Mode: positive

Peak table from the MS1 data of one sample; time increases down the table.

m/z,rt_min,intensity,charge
1183.285,3.81,1.3e1,-
318.039,3.83,2.2e1,-
186.958,3.83,2.2e1,-
604.140,3.85,2.0e1,-
111.989,3.85,1.4e1,-
158.004,3.86,2.5e1,-
635.082,3.86,4.5e1,-
339.560,3.86,1.3e1,-
318.538,3.86,9.1e0,-
564.136,3.87,1.8e1,-
600.609,3.87,1.6e1,-
302.211,3.87,1.3e1,-
593.121,3.89,1.8e1,-
708.079,3.90,1.4e1,-
407.168,3.91,1.4e1,-
114.974,3.91,1.0e1,-
169.981,3.91,1.0e1,-
449.109,3.92,5.2e1,-
643.152,3.92,4.6e1,-
130.013,3.92,1.5e1,-
614.163,3.93,4.9e1,-
662.074,3.94,9.1e0,-
757.218,3.97,3.0e1,-
640.275,3.97,2.4e1,-
112.018,3.97,1.7e1,-
102.014,3.97,9.1e0,-
154.994,3.97,9.1e0,-
175.151,3.98,3.0e1,-
112.019,4.02,1.3e1,-
169.982,4.02,1.2e1,-
156.977,4.02,9.1e0,-
653.316,4.04,3.5e1,-
1746.377,4.06,2.7e1,-
1131.322,4.06,2.5e1,-
588.151,4.06,2.4e1,-
708.061,4.06,1.9e1,-
618.572,4.06,1.9e1,-
901.651,4.06,1.4e1,-
331.051,4.06,1.1e1,-
665.082,4.07,4.5e1,-
569.169,4.07,3.3e1,-
593.120,4.07,2.8e1,2
1747.359,4.07,2.5e1,-
331.556,4.07,1.3e1,-
1693.492,4.08,4.9e1,-
158.006,4.08,2.4e1,-
603.116,4.08,2.2e1,-
565.485,4.08,1.9e1,-
927.175,4.08,1.4e1,-
731.055,4.09,5.0e1,-
787.227,4.09,4.1e1,-
1295.225,4.09,2.5e1,-
478.571,4.09,2.4e1,-
733.071,4.09,1.5e1,-
1297.222,4.09,1.2e1,-
597.161,4.09,1.1e1,-
596.169,4.11,2.4e1,-
471.084,4.12,1.3e1,-
151.043,4.13,3.4e1,-
159.103,4.14,1.7e1,-
169.987,4.14,1.3e1,-
115.962,4.14,1.0e1,-
773.197,4.15,5.2e1,1
653.188,4.15,8.6e0,-
1183.221,4.16,5.1e1,-
1182.211,4.16,4.3e1,-
593.131,4.16,2.5e1,1
620.066,4.16,1.7e1,-
592.117,4.17,5.0e1,-
659.096,4.17,1.9e1,-
618.570,4.17,1.6e1,1
331.556,4.17,1.0e1,-
664.080,4.18,4.5e1,1
568.013,4.18,2.3e1,-
577.168,4.21,1.3e1,-
598.171,4.22,2.5e1,-
141.963,4.23,3.5e1,-
757.229,4.23,3.2e1,-
110.021,4.23,1.3e1,-
169.979,4.24,1.2e1,-
111.987,4.24,1.8e1,-
100.512,4.24,8.6e0,-
611.163,4.25,2.4e1,1
154.993,4.25,9.7e0,-
186.957,4.27,2.6e1,-
1245.236,4.29,2.9e1,-
738.069,4.29,9.1e0,-
529.055,4.30,3.1e1,-
528.045,4.30,1.1e1,-
536.237,4.31,1.8e1,-
130.016,4.31,1.2e1,-
918.382,4.31,9.1e0,-
111.020,4.32,3.0e1,-
787.229,4.33,1.6e1,-
695.095,4.33,1.3e1,-
582.161,4.34,9.1e0,-
112.962,4.36,1.3e1,-
112.017,4.36,1.0e1,-
145.932,4.37,1.3e1,-
159.968,4.37,1.0e1,-
